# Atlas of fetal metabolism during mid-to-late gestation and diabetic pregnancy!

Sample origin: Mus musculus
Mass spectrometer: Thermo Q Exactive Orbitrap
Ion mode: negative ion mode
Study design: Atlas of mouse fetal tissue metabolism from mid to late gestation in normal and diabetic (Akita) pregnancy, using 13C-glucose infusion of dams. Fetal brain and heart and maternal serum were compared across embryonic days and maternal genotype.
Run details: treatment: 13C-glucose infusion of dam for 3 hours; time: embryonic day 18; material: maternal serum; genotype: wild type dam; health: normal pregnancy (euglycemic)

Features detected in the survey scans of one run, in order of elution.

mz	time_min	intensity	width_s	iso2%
596.743	18.19	2.4e4	107	-
449.808	18.19	1.7e4	36	-
738.690	18.19	1.6e4	46	-
370.847	18.19	1.3e4	22	-
474.805	18.25	3.2e4	122	-
540.776	18.25	2.6e4	97	-
433.316	18.25	1.5e4	14	-
472.806	18.31	1.6e5	118	-
371.845	18.31	9.8e4	104	-
433.815	18.31	4.5e4	114	-
599.747	18.31	3.4e4	97	-
672.722	18.31	2.2e4	101	-
641.738	18.31	2.1e4	97	-
713.697	18.31	1.9e4	54	-
570.768	18.31	1.8e4	104	-
744.698	18.31	1.8e4	93	-
448.812	18.31	1.5e4	32	-
518.795	18.31	1.3e4	14	-
516.796	18.37	9.8e4	122	-
700.707	18.37	2.2e4	100	-
702.706	18.37	2.1e4	93	-
466.801	18.37	1.9e4	47	-
484.798	18.37	1.7e4	100	-
662.715	18.37	1.6e4	107	-
193.107	18.37	1.5e4	39	-
280.881	18.37	1.3e4	21	-
538.778	18.43	1.6e5	111	-
766.680	18.43	5.8e4	104	-
391.841	18.43	5.1e4	97	-
293.898	18.43	3.1e4	125	-
652.729	18.43	2.9e4	100	-
74.023	18.43	2.2e4	345	-
387.843	18.43	1.9e4	72	-
238.107	18.43	1.3e4	75	-
578.771	18.49	7.8e4	104	-
184.988	18.49	3.6e4	82	-
458.832	18.49	2.3e4	58	-
435.839	18.49	1.7e4	40	-
124.970	18.49	1.5e4	57	-
717.723	18.49	1.4e4	39	-
116.927	18.55	5.7e4	133	-
529.793	18.55	2.8e4	65	-
494.830	18.55	2.5e4	76	-
994.582	18.55	2.4e4	111	-
389.857	18.55	2.3e4	76	-
430.830	18.55	2.2e4	75	-
423.830	18.55	1.9e4	97	-
537.780	18.55	1.8e4	86	-
488.823	18.55	1.5e4	36	-
418.838	18.61	3.7e4	65	-
184.893	18.61	3.4e4	149	-
378.884	18.61	3.3e4	50	-
374.870	18.61	2.5e4	36	-
433.833	18.61	2.5e4	58	-
681.750	18.61	2.4e4	22	-
468.824	18.61	2.3e4	47	-
664.739	18.61	2.2e4	47	-
351.872	18.61	2.2e4	97	-
432.837	18.61	2.0e4	65	-
422.843	18.61	2.0e4	54	-
413.836	18.61	2.0e4	76	-
612.756	18.61	1.7e4	50	-
443.826	18.61	1.6e4	54	-
366.885	18.61	1.6e4	76	-
377.982	18.61	1.6e4	69	-
980.606	18.61	1.6e4	32	-
156.065	18.61	1.5e4	54	-
392.862	18.61	1.4e4	36	-
100.989	18.61	1.3e4	82	-
355.871	18.67	2.0e5	47	-
644.742	18.67	1.3e5	61	-
182.898	18.67	1.1e5	82	-
347.884	18.67	1.0e5	40	-
506.830	18.67	9.9e4	43	-
562.797	18.67	8.6e4	50	-
367.881	18.67	8.1e4	36	-
840.697	18.67	6.8e4	40	-
477.809	18.67	5.9e4	57	-
636.755	18.67	4.3e4	40	-
978.608	18.67	4.1e4	57	-
277.924	18.67	3.7e4	57	-
484.848	18.67	3.4e4	40	-
302.889	18.67	3.2e4	58	-
546.823	18.67	3.2e4	40	-
268.923	18.67	3.1e4	54	-
946.662	18.67	2.8e4	32	-
521.807	18.67	2.6e4	43	-
461.835	18.67	2.5e4	32	-
554.793	18.67	2.4e4	57	-
409.355	18.67	2.3e4	43	-
668.761	18.67	2.2e4	29	-
379.855	18.67	2.1e4	72	-
427.852	18.67	2.0e4	32	-
678.748	18.67	2.0e4	14	-
606.786	18.67	1.9e4	39	-
122.930	18.67	1.8e4	54	-
460.838	18.67	1.7e4	40	-
356.373	18.67	1.6e4	32	-
509.797	18.67	1.5e4	32	-
742.719	18.67	1.5e4	29	-
560.800	18.67	1.3e4	47	-
408.853	18.73	1.8e5	43	-
440.859	18.73	1.5e5	43	-
375.868	18.73	1.4e5	43	-
750.706	18.73	8.0e4	54	-
612.794	18.73	6.0e4	36	-
962.635	18.73	4.8e4	40	-
372.892	18.73	4.8e4	57	-
583.773	18.73	4.5e4	43	-
438.863	18.73	3.3e4	54	-
101.979	18.73	3.2e4	132	-
595.782	18.73	3.1e4	36	-
697.724	18.73	2.9e4	47	-
620.781	18.73	2.4e4	22	-
824.723	18.73	2.4e4	36	-
633.751	18.73	2.3e4	50	-
567.799	18.73	2.3e4	18	-
407.856	18.73	2.0e4	43	-
513.819	18.73	2.0e4	22	-
705.711	18.73	1.9e4	54	-
325.183	18.73	1.7e4	161	-
768.679	18.73	1.5e4	93	-
483.812	18.73	1.5e4	61	-
399.851	18.73	1.4e4	29	-
456.833	18.79	2.3e5	61	-
162.959	18.79	2.3e5	65	-
312.913	18.79	1.9e5	54	-
522.804	18.79	1.8e5	61	10
628.768	18.79	1.5e5	43	-
383.855	18.79	1.1e5	57	-
272.921	18.79	9.3e4	72	-
500.822	18.79	9.2e4	57	-
856.671	18.79	8.4e4	54	-
872.644	18.79	6.3e4	97	-
734.733	18.79	5.1e4	36	-
332.900	18.79	4.9e4	68	-
575.786	18.79	3.1e4	40	-
603.768	18.79	3.0e4	40	-
689.737	18.79	3.0e4	36	-
684.735	18.79	2.8e4	69	-
381.870	18.79	2.7e4	54	-
686.732	18.79	2.6e4	54	-
356.903	18.79	2.5e4	54	-
425.847	18.79	2.0e4	25	-
354.874	18.79	1.8e4	54	-
582.775	18.79	1.8e4	32	-
858.669	18.79	1.7e4	43	-
478.856	18.79	1.7e4	36	-
709.734	18.79	1.7e4	29	-
569.778	18.79	1.6e4	54	-
501.810	18.79	1.6e4	40	-
210.079	18.79	1.5e4	47	-
752.706	18.79	1.4e4	33	-
123.002	18.79	1.4e4	50	-
167.959	18.79	1.3e4	36	-
424.827	18.85	1.7e5	100	-
363.858	18.85	1.5e5	68	-
100.973	18.85	6.4e4	39	-
328.887	18.85	5.0e4	104	-
160.963	18.85	3.9e4	329	-
469.822	18.85	3.7e4	43	-
352.866	18.85	3.6e4	97	-
591.760	18.85	3.3e4	61	-
622.760	18.85	2.9e4	93	-
441.821	18.85	2.7e4	72	-
456.857	18.85	2.7e4	68	-
656.748	18.85	2.7e4	47	-
417.342	18.85	2.6e4	43	-
476.812	18.85	2.6e4	79	-
415.843	18.85	2.5e4	61	-
728.724	18.85	2.5e4	32	-
625.764	18.85	2.3e4	47	-
619.742	18.85	2.2e4	83	-
359.869	18.85	2.1e4	90	-
646.741	18.85	2.0e4	61	-
292.907	18.85	1.9e4	86	-
237.931	18.85	1.9e4	54	-
364.360	18.85	1.6e4	39	-
493.806	18.85	1.6e4	25	-
395.846	18.85	1.6e4	21	-
556.791	18.85	1.4e4	36	-
539.781	18.85	1.4e4	29	-
940.652	18.85	1.4e4	25	-
112.039	18.85	1.3e4	79	-
432.856	18.85	1.3e4	32	-
394.858	18.91	5.8e4	104	-
611.754	18.91	3.6e4	47	-
362.861	18.91	2.0e4	75	-
580.769	18.91	1.9e4	68	-
874.644	18.91	1.6e4	79	-
485.819	18.91	1.5e4	39	-
463.815	18.91	1.4e4	39	-
454.838	18.97	4.6e4	87	-
101.011	18.97	4.4e4	50	-
382.860	18.97	2.2e4	137	-
371.867	18.97	1.9e4	54	-
425.329	18.97	1.7e4	47	-
572.765	18.97	1.6e4	90	-
450.828	18.97	1.5e4	61	-
266.928	19.03	6.2e4	90	-
311.880	19.03	2.6e4	122	-
306.921	19.03	2.6e4	90	-
397.844	19.03	2.0e4	86	-
322.894	19.03	1.8e4	122	-
579.773	19.03	1.6e4	43	-
576.773	19.03	1.4e4	39	-
388.866	19.09	4.6e4	108	-
100.973	19.09	4.3e4	43	-
184.952	19.09	3.0e4	135	-
440.824	19.09	2.8e4	79	-
473.809	19.09	2.0e4	108	-
438.816	19.09	1.9e4	115	-
449.808	19.09	1.9e4	25	-
550.785	19.09	1.8e4	75	-
448.831	19.09	1.8e4	111	-
590.762	19.09	1.5e4	57	-
510.803	19.15	1.9e4	79	-
448.812	19.15	1.9e4	25	-
309.871	19.15	1.5e4	54	-
367.846	19.15	1.4e4	51	-
348.874	19.21	4.6e4	129	-
441.800	19.21	2.6e4	33	-
466.801	19.21	2.4e4	54	-
501.770	19.21	1.7e4	39	-
534.768	19.21	1.4e4	39	-
380.832	19.21	1.3e4	18	-
182.955	19.27	1.0e5	182	-
182.988	19.27	9.6e4	132	-
182.955	19.27	8.1e4	171	-
450.786	19.27	5.0e4	50	-
470.811	19.27	3.9e4	65	-
182.979	19.27	3.3e4	122	-
588.739	19.27	1.9e4	40	-
446.805	19.27	1.5e4	32	-
456.799	19.27	1.4e4	32	-
654.708	19.33	2.5e4	40	-
449.790	19.33	1.9e4	32	-
405.831	19.33	1.8e4	22	-
116.955	19.33	1.4e4	43	-
437.822	19.33	1.3e4	22	-
592.748	19.33	1.3e4	47	-
282.902	19.39	6.8e4	147	-
548.744	19.39	5.2e4	50	-
384.814	19.39	3.6e4	54	-
798.628	19.39	2.4e4	43	-
488.807	19.39	2.3e4	57	-
464.807	19.39	2.2e4	79	-
670.683	19.39	2.2e4	32	-
632.726	19.39	1.9e4	32	-
564.764	19.39	1.6e4	61	-
692.663	19.39	1.6e4	40	-
280.881	19.39	1.5e4	139	-
572.725	19.39	1.5e4	25	-
814.601	19.39	1.5e4	25	-
586.745	19.39	1.4e4	57	-
464.762	19.45	1.0e5	47	-
570.726	19.45	4.4e4	54	-
482.775	19.45	2.1e4	50	-
360.835	19.45	1.8e4	54	-
269.879	19.45	1.8e4	57	-
393.955	19.45	1.7e4	143	-
489.784	19.45	1.3e4	43	-
342.824	19.51	2.2e5	54	-
382.817	19.51	1.8e5	54	-
404.824	19.51	5.8e4	50	-
404.839	19.51	3.0e4	57	-
506.778	19.51	1.3e4	54	-
445.810	19.51	1.3e4	39	-
398.790	19.57	6.3e4	50	-
426.806	19.57	6.2e4	58	-
442.780	19.57	4.2e4	46	-
364.847	19.57	3.8e4	57	-
504.754	19.57	3.7e4	47	-
466.759	19.57	2.7e4	40	-
184.952	19.57	2.7e4	104	-
564.718	19.57	2.7e4	39	-
306.866	19.57	2.2e4	65	-
94.969	19.57	2.1e4	50	-
586.700	19.57	2.1e4	47	-
504.780	19.57	1.9e4	43	-
292.827	19.57	1.8e4	32	-
550.742	19.57	1.8e4	36	-
327.854	19.57	1.7e4	72	-
116.972	19.57	1.6e4	50	-
120.011	19.57	1.5e4	259	-
580.739	19.57	1.4e4	47	-
582.733	19.57	1.3e4	40	-
456.775	19.57	1.3e4	25	-
276.853	19.63	1.5e5	54	-
358.798	19.63	6.9e4	47	-
344.822	19.63	5.1e4	50	-
480.736	19.63	3.3e4	43	-
322.840	19.63	2.7e4	43	-
308.881	19.63	2.6e4	97	-
480.782	19.63	2.6e4	57	-
486.785	19.63	2.5e4	50	-
400.788	19.63	1.9e4	36	-
406.822	19.63	1.8e4	22	-
420.813	19.63	1.8e4	36	-
382.843	19.63	1.6e4	39	-
453.797	19.63	1.5e4	51	-
460.795	19.63	1.5e4	51	-
414.764	19.63	1.3e4	22	-
320.842	19.69	1.2e5	54	-
154.914	19.69	1.1e5	65	-
216.930	19.69	8.2e4	83	-
336.816	19.69	3.6e4	39	-
278.851	19.69	3.3e4	54	-
420.798	19.69	3.2e4	47	-
298.861	19.69	2.4e4	54	-
324.855	19.69	2.4e4	54	-
194.948	19.69	2.0e4	50	-
398.835	19.69	1.8e4	61	-
296.855	19.69	1.7e4	50	-
461.784	19.69	1.6e4	32	-
380.821	19.69	1.5e4	39	-
261.882	19.69	1.4e4	50	-
198.904	19.75	1.6e5	65	-
182.898	19.75	9.9e4	57	-
282.887	19.75	4.9e4	65	-
216.914	19.75	3.6e4	61	-
184.894	19.75	3.2e4	54	-
360.796	19.75	2.0e4	36	-
238.896	19.75	2.0e4	54	-
156.912	19.75	1.7e4	58	-
343.958	19.75	1.4e4	50	-
236.860	19.81	1.6e5	50	-
298.876	19.81	4.7e4	61	-
232.904	19.81	2.9e4	50	-
260.905	19.81	2.5e4	57	-
442.828	19.81	2.1e4	111	-
409.929	19.81	1.7e4	61	-
266.892	19.81	1.5e4	57	-
496.757	19.81	1.4e4	43	-
458.754	19.81	1.3e4	25	-
238.858	19.87	3.4e4	50	-
458.802	19.87	2.3e4	64	-
332.865	19.87	2.1e4	72	-
514.769	19.87	2.0e4	57	-
354.830	19.87	1.3e4	32	-
200.902	19.93	3.0e4	61	-
150.958	19.93	2.1e4	72	-
306.002	19.93	2.1e4	86	-
222.020	19.93	1.8e4	75	-
116.945	19.93	1.8e4	36	-
374.819	19.93	1.4e4	47	-
183.029	19.99	9.2e4	22	-
210.925	19.99	7.8e4	68	-
250.918	19.99	3.6e4	72	-
408.806	19.99	2.4e4	54	-
256.863	19.99	2.0e4	54	-
508.761	19.99	1.9e4	43	-
202.917	20.04	2.3e4	76	-
358.845	20.04	2.3e4	75	-
95.003	20.04	2.0e4	128	-
266.010	20.11	3.7e4	75	-
492.789	20.11	2.4e4	54	-
134.924	20.11	1.4e4	75	-
292.874	20.16	3.1e4	61	-
316.891	20.16	2.3e4	219	-
386.825	20.16	2.3e4	46	-
192.914	20.16	1.8e4	57	-
552.755	20.16	1.8e4	50	-
182.987	20.23	9.4e4	61	-
240.889	20.23	2.6e4	90	-
310.884	20.23	2.2e4	54	-
94.969	20.23	2.1e4	89	-
78.957	20.23	1.9e4	248	-
272.890	20.23	1.5e4	75	-
270.904	20.23	1.4e4	75	-
270.892	20.29	9.8e4	68	-
370.851	20.29	6.2e4	75	-
392.833	20.29	4.4e4	75	-
174.917	20.29	2.9e4	114	-
185.029	20.29	2.2e4	22	-
287.992	20.29	1.8e4	86	-
172.928	20.29	1.6e4	50	-
452.798	20.29	1.6e4	78	-
146.964	20.29	1.5e4	110	-
408.836	20.29	1.3e4	107	-
182.980	20.34	1.8e4	110	-
394.832	20.34	1.3e4	68	-
330.859	20.41	5.5e4	75	-
352.840	20.41	3.5e4	61	-
327.984	20.41	2.4e4	111	-
371.973	20.41	1.3e4	82	-
182.996	20.46	2.9e4	53	-
536.780	20.46	2.4e4	78	-
430.817	20.46	2.4e4	89	-
182.978	20.64	3.2e4	29	-
183.028	20.70	9.4e4	39	-
182.946	20.70	3.2e4	43	-
194.963	20.70	3.0e4	154	-
514.799	20.76	1.5e4	141	-
154.946	20.88	4.0e4	127	-
416.831	20.88	1.9e4	125	-
352.894	20.94	2.0e4	129	-
492.834	20.94	2.0e4	137	-
630.776	20.94	1.7e4	139	-
254.918	21.00	3.1e5	161	-
